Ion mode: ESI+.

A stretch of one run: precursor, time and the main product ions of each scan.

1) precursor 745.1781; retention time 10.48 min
{745.1784/100.00, 743.5656/5.97, 743.4404/6.59, 743.3908/8.64, 743.2814/6.17, 743.1876/14.40, 742.7576/9.88, 742.5242/10.08, 741.9990/5.55, 741.5648/8.03, 741.5209/5.97, 736.4620/5.35, 721.8553/6.99, 712.0461/8.23, 661.4220/6.38, 621.4111/10.91, 617.3572/5.55, 608.4530/6.59, 601.9289/5.97, 551.3704/5.76, 530.8931/5.35, 470.1570/5.76, 461.3370/8.64, 438.7993/5.76, 389.1822/5.35, 384.2620/5.76, 367.1895/5.76, 311.1529/5.55, 307.9388/5.35, 305.8684/6.79, 267.1764/5.15, 252.1308/5.35, 233.2274/5.35, 224.1647/6.99, 197.1141/6.17, 99.0747/6.38}

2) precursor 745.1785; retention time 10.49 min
{745.1740/100.00, 743.6123/10.66, 743.5334/9.39, 743.4771/8.89, 743.1534/9.39, 742.4906/7.62, 742.0103/9.14, 741.6284/10.41, 741.5172/8.38, 741.2880/10.66, 728.5077/6.09, 717.9977/10.41, 691.8708/9.90, 677.0385/7.11, 641.4365/7.36, 554.3763/7.62, 490.0533/7.87, 470.9687/5.84, 445.2938/15.23, 438.2907/8.12, 409.3644/6.35, 399.1126/5.84, 364.2451/7.87, 363.2489/6.09, 326.0407/6.85, 233.0746/5.84, 188.9766/6.35, 186.1233/6.09, 101.0918/7.62}

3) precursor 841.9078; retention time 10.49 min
{841.9142/100.00, 840.3199/11.60, 840.1134/10.97, 840.0714/10.03, 839.9295/12.23, 839.5883/13.17, 839.0973/9.09, 838.6408/9.72, 838.2311/27.27, 837.9097/21.31, 837.8598/15.36, 837.5637/31.03, 836.1758/10.03, 823.0265/10.03, 807.7944/7.84, 803.6578/7.84, 797.0693/10.66, 796.7795/7.53, 796.5453/10.66, 789.3350/7.84, 781.7708/8.15, 758.5225/8.15, 735.4984/9.72, 676.6513/9.41, 669.4194/9.09, 661.4681/9.72, 612.4056/7.84, 525.8475/7.84, 342.2265/14.11, 311.9547/7.84, 215.1730/10.35, 157.1065/11.60, 81.0287/9.72}

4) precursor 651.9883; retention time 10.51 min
{651.9929/100.00, 649.5907/26.15, 649.4152/27.47, 649.3462/20.93, 649.0798/13.73, 648.9341/13.73, 648.6852/19.61, 648.4639/15.04, 634.9271/17.66, 632.9020/28.11, 623.8041/16.34, 616.0170/13.73, 610.9838/14.38, 608.9541/15.04, 571.3253/16.34, 553.8772/17.00, 538.2471/15.04, 523.3071/18.97, 420.1805/15.04, 410.2449/21.58, 367.1957/17.00, 341.2017/13.73, 328.2590/14.38, 301.2027/23.54, 286.2624/15.04, 271.0577/20.93, 266.2853/17.66, 264.2693/39.22, 251.1185/14.38, 244.8360/14.38, 241.0743/13.07, 217.1013/24.86, 197.0734/17.66, 137.0592/13.07, 127.1018/15.70, 111.0066/20.93}
